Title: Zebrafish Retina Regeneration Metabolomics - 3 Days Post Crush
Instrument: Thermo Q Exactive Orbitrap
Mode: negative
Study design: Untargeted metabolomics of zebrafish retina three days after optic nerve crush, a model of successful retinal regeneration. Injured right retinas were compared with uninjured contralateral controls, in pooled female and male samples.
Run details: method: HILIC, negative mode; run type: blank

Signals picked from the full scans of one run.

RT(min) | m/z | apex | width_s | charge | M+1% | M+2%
0.80 | 133.076 | 3.3e5 | 6 | - | - | -
0.81 | 117.928 | 5.6e6 | 15 | - | - | -
0.81 | 129.055 | 5.5e5 | 29 | - | - | -
0.83 | 293.177 | 3.5e6 | 5 | 1 | 16 | -
0.83 | 329.153 | 5.3e5 | 5 | 1 | 17 | 35
0.85 | 155.001 | 3.8e6 | 29 | - | - | -
0.85 | 167.020 | 1.1e6 | 4 | - | - | -
0.85 | 227.041 | 2.6e5 | 4 | - | - | -
0.88 | 158.938 | 4.8e7 | 17 | - | - | -
0.88 | 159.939 | 5.5e6 | 22 | - | - | -
0.90 | 225.008 | 5.5e5 | 4 | - | - | -
0.94 | 116.928 | 4.9e7 | 14 | - | - | -
0.94 | 136.891 | 6.5e5 | 6 | - | - | -
0.95 | 155.001 | 4.0e6 | 6 | - | - | -
1.00 | 183.934 | 1.1e6 | 66 | 1 | 3 | 4
1.00 | 136.891 | 9.3e5 | 3 | - | - | -
1.00 | 134.046 | 5.0e5 | 17 | - | - | -
1.06 | 116.928 | 4.9e7 | 4 | - | - | -
1.06 | 99.925 | 7.4e5 | 7 | - | - | -
1.07 | 117.928 | 5.9e6 | 5 | - | - | -
1.09 | 155.001 | 4.5e6 | 8 | - | - | -
1.11 | 117.928 | 6.2e6 | 8 | - | - | -
1.13 | 116.928 | 5.5e7 | 9 | 1 | 0 | -
1.13 | 283.265 | 1.4e6 | 204 | 1 | 21 | -
1.13 | 136.891 | 8.3e5 | 16 | - | - | -
1.13 | 133.076 | 3.6e5 | 43 | - | - | -
1.16 | 99.925 | 8.4e5 | 9 | - | - | -
1.18 | 158.938 | 5.0e7 | 12 | - | - | -
1.18 | 130.956 | 3.9e5 | 41 | - | - | -
1.20 | 121.029 | 5.8e6 | 8 | 1 | 8 | -
1.20 | 159.939 | 5.6e6 | 8 | - | - | -
1.21 | 116.928 | 5.4e7 | 4 | - | - | -
1.28 | 99.925 | 8.5e5 | 5 | - | - | -
1.30 | 134.046 | 4.4e5 | 13 | - | - | -
1.32 | 155.001 | 4.6e6 | 8 | - | - | -
1.35 | 116.928 | 5.8e7 | 14 | - | - | -
1.35 | 117.928 | 6.6e6 | 15 | - | - | -
1.35 | 159.939 | 6.3e6 | 13 | - | - | -
1.37 | 133.013 | 7.7e6 | 13 | - | - | -
1.39 | 114.016 | 2.0e6 | 9 | 1 | 4 | 4
1.39 | 129.055 | 5.4e5 | 24 | - | - | -
1.42 | 132.923 | 6.9e5 | 29 | - | - | -
1.44 | 155.001 | 4.8e6 | 7 | - | - | -
1.46 | 158.938 | 5.7e7 | 15 | - | - | -
1.48 | 116.928 | 5.8e7 | 6 | 1 | 0 | -
1.48 | 133.013 | 7.7e6 | 6 | - | - | -
1.48 | 117.928 | 6.4e6 | 7 | - | - | -
1.48 | 99.925 | 9.0e5 | 18 | - | - | -
1.48 | 134.046 | 3.7e5 | 8 | - | - | -
1.51 | 130.956 | 4.5e5 | 16 | - | - | -
1.60 | 158.938 | 5.9e7 | 13 | - | - | -
1.62 | 155.001 | 5.0e6 | 10 | - | - | -
1.62 | 134.046 | 3.9e5 | 25 | - | - | -
1.62 | 134.017 | 3.7e5 | 27 | - | - | -
1.65 | 118.926 | 1.6e6 | 38 | - | - | -
1.65 | 132.923 | 7.8e5 | 13 | - | - | -
1.65 | 136.891 | 7.0e5 | 4 | - | - | -
1.69 | 116.928 | 5.9e7 | 15 | - | - | -
1.70 | 159.939 | 6.7e6 | 10 | - | - | -
1.70 | 156.944 | 3.1e6 | 21 | - | - | -
1.76 | 130.956 | 4.8e5 | 15 | - | - | -
1.79 | 155.001 | 5.6e6 | 10 | - | - | -
1.81 | 116.928 | 6.1e7 | 12 | - | - | -
1.81 | 118.926 | 1.8e6 | 10 | - | - | -
1.81 | 134.017 | 3.5e5 | 9 | - | - | -
1.86 | 129.091 | 3.7e5 | 7 | - | - | -
1.86 | 134.017 | 3.7e5 | 16 | - | - | -
1.88 | 117.928 | 7.1e6 | 21 | - | - | -
1.88 | 132.923 | 8.9e5 | 14 | - | - | -
1.88 | 136.891 | 8.8e5 | 16 | - | - | -
1.88 | 130.956 | 4.7e5 | 7 | - | - | -
1.89 | 116.928 | 6.0e7 | 10 | - | - | -
1.93 | 116.927 | 5.5e7 | 4 | - | - | -
1.93 | 130.956 | 5.1e5 | 4 | - | - | -
1.93 | 158.942 | 3.7e5 | 18 | - | - | -
1.93 | 101.023 | 3.2e5 | 14 | - | - | -
2.00 | 99.925 | 9.4e5 | 18 | - | - | -
2.00 | 130.956 | 5.3e5 | 4 | - | - | -
2.00 | 129.091 | 3.8e5 | 14 | - | - | -
2.03 | 101.023 | 4.7e5 | 18 | - | - | -
2.05 | 116.928 | 6.1e7 | 5 | - | - | -
2.07 | 158.938 | 6.1e7 | 6 | - | - | -
2.07 | 155.001 | 5.6e6 | 18 | - | - | -
2.07 | 134.046 | 3.2e5 | 7 | - | - | -
2.09 | 117.928 | 6.8e6 | 12 | - | - | -
2.09 | 99.925 | 8.7e5 | 6 | - | - | -
2.12 | 130.956 | 5.0e5 | 13 | - | - | -
2.16 | 158.938 | 6.2e7 | 5 | - | - | -
2.21 | 117.928 | 7.1e6 | 6 | - | - | -
2.21 | 183.934 | 1.1e6 | 46 | - | - | -
2.21 | 201.957 | 5.4e5 | 101 | - | - | -
2.23 | 158.938 | 6.9e7 | 6 | 1 | 2 | -
2.23 | 116.928 | 6.5e7 | 8 | 1 | 0 | 3
2.23 | 159.939 | 7.7e6 | 37 | - | - | -
2.23 | 155.001 | 6.3e6 | 16 | - | - | -
2.23 | 156.944 | 3.5e6 | 32 | - | - | -
2.23 | 114.933 | 3.3e6 | 26 | - | - | -
2.23 | 84.008 | 1.8e6 | 119 | - | - | -
2.23 | 417.323 | 7.4e5 | 153 | 1 | 27 | -
2.23 | 78.918 | 3.0e5 | 62 | - | - | -
2.24 | 99.925 | 1.0e6 | 8 | - | - | -
2.24 | 133.076 | 3.8e5 | 73 | - | - | -
2.24 | 134.017 | 3.6e5 | 16 | - | - | -
2.26 | 116.928 | 6.5e7 | 13 | - | - | -
2.28 | 136.891 | 8.4e5 | 26 | - | - | -
2.30 | 99.925 | 9.8e5 | 20 | - | - | -
2.31 | 158.942 | 3.6e5 | 10 | - | - | -
2.33 | 129.055 | 5.2e5 | 87 | - | - | -
2.35 | 116.928 | 6.2e7 | 3 | - | - | -
2.35 | 156.944 | 3.4e6 | 24 | - | - | -
2.35 | 134.046 | 3.3e5 | 44 | - | - | -
2.37 | 101.023 | 3.1e5 | 7 | - | - | -
2.38 | 158.942 | 3.7e5 | 31 | - | - | -
2.42 | 117.928 | 7.3e6 | 14 | - | - | -
2.44 | 116.928 | 6.5e7 | 15 | 1 | 0 | -
2.44 | 141.016 | 5.1e6 | 68 | - | - | -
2.44 | 136.891 | 8.2e5 | 10 | - | - | -
2.45 | 155.001 | 6.3e6 | 10 | - | - | -
2.45 | 258.865 | 9.8e5 | 94 | - | - | -
2.47 | 132.923 | 1.0e6 | 44 | - | - | -
2.56 | 84.008 | 1.8e6 | 21 | - | - | -
2.56 | 101.023 | 2.8e5 | 70 | - | - | -
2.58 | 119.034 | 3.5e6 | 67 | - | - | -
2.58 | 117.055 | 4.8e5 | 14 | - | - | -
2.59 | 117.928 | 7.2e6 | 13 | - | - | -
2.59 | 155.001 | 6.7e6 | 13 | - | - | -
2.59 | 141.016 | 5.5e6 | 10 | - | - | -
2.61 | 135.894 | 4.5e5 | 30 | - | - | -
2.63 | 99.925 | 7.7e5 | 4 | - | - | -
2.65 | 136.891 | 1.2e6 | 10 | - | - | -
2.66 | 114.933 | 3.2e6 | 10 | - | - | -
2.68 | 132.923 | 9.2e5 | 12 | - | - | -
2.68 | 180.842 | 2.8e5 | 49 | - | - | -
2.68 | 178.844 | 2.6e5 | 40 | - | - | -
2.70 | 116.928 | 6.4e7 | 15 | - | - | -
2.70 | 141.016 | 5.4e6 | 10 | - | - | -
2.70 | 99.925 | 7.9e5 | 4 | - | - | -
2.70 | 200.859 | 2.7e5 | 59 | - | - | -
2.71 | 119.034 | 3.7e6 | 10 | - | - | -
2.71 | 143.107 | 1.8e6 | 46 | - | - | -
2.71 | 138.019 | 3.2e5 | 162 | - | - | -
2.73 | 130.956 | 5.1e5 | 15 | - | - | -
2.77 | 117.928 | 6.4e6 | 4 | - | - | -
2.82 | 155.001 | 5.9e6 | 17 | - | - | -
2.82 | 159.939 | 4.8e6 | 30 | - | - | -
2.82 | 84.008 | 1.4e6 | 7 | - | - | -
2.82 | 217.854 | 9.3e5 | 136 | - | - | -
2.84 | 116.928 | 5.8e7 | 14 | - | - | -
2.84 | 216.854 | 4.2e6 | 111 | - | - | -
2.84 | 118.926 | 1.7e6 | 103 | - | - | -
2.84 | 316.780 | 3.1e5 | 47 | - | - | -
2.85 | 91.029 | 2.7e5 | 152 | - | - | -
2.89 | 119.034 | 3.8e6 | 6 | - | - | -
2.91 | 84.008 | 1.6e6 | 51 | - | - | -
2.92 | 135.030 | 3.7e5 | 7 | - | - | -
2.99 | 183.934 | 1.8e6 | 86 | - | - | -
2.99 | 176.884 | 3.1e5 | 135 | - | - | -
3.01 | 119.034 | 4.0e6 | 7 | - | - | -
3.01 | 143.107 | 1.8e6 | 15 | - | - | -
3.01 | 214.859 | 4.4e5 | 128 | - | - | -
3.03 | 116.928 | 5.6e7 | 4 | - | - | -
3.05 | 130.956 | 5.4e5 | 15 | - | - | -
3.06 | 117.928 | 6.0e6 | 7 | - | - | -
3.10 | 116.928 | 5.4e7 | 7 | - | - | -
3.12 | 119.034 | 3.9e6 | 9 | - | - | -
3.15 | 143.107 | 1.9e6 | 109 | - | - | -
3.17 | 117.928 | 5.8e6 | 3 | - | - | -
3.17 | 155.001 | 5.5e6 | 14 | - | - | -
3.17 | 135.894 | 8.3e5 | 36 | - | - | -
3.17 | 97.040 | 3.9e5 | 59 | - | - | -
3.20 | 116.928 | 5.4e7 | 14 | 1 | 0 | -
3.22 | 119.034 | 3.9e6 | 4 | - | - | -
3.24 | 117.928 | 5.8e6 | 4 | - | - | -
3.33 | 158.938 | 2.0e7 | 10 | - | - | -
3.33 | 119.034 | 4.0e6 | 13 | - | - | -
3.36 | 132.923 | 4.5e5 | 31 | - | - | -
3.38 | 117.928 | 5.8e6 | 26 | - | - | -
3.38 | 159.939 | 2.4e6 | 68 | - | - | -
3.38 | 135.894 | 6.2e5 | 23 | - | - | -
3.47 | 132.867 | 5.6e5 | 19 | - | - | -
3.50 | 158.938 | 1.7e7 | 13 | - | - | -
3.53 | 116.928 | 5.1e7 | 13 | - | - | -
3.53 | 141.016 | 4.3e6 | 12 | - | - | -
3.59 | 116.928 | 4.6e7 | 23 | - | - | -
3.60 | 99.925 | 3.9e5 | 8 | - | - | -
3.62 | 155.001 | 5.6e6 | 19 | - | - | -
3.67 | 167.836 | 3.6e5 | 68 | - | - | -
3.69 | 132.867 | 7.4e5 | 14 | - | - | -
3.69 | 294.832 | 5.0e5 | 51 | 1 | 25 | -
3.69 | 169.833 | 2.9e5 | 24 | - | - | -
3.71 | 119.034 | 4.2e6 | 21 | - | - | -
3.74 | 160.935 | 3.8e6 | 4 | - | - | -
3.76 | 155.001 | 5.9e6 | 18 | - | - | -
3.76 | 169.833 | 2.9e5 | 46 | - | - | -
3.78 | 101.060 | 1.6e6 | 188 | - | - | -
3.78 | 99.925 | 3.3e5 | 19 | - | - | -
3.83 | 119.034 | 4.0e6 | 3 | - | - | -
3.88 | 134.894 | 7.2e6 | 28 | - | - | -
3.88 | 160.935 | 4.2e6 | 4 | 1 | 1 | -
3.88 | 136.891 | 2.3e6 | 32 | - | - | -
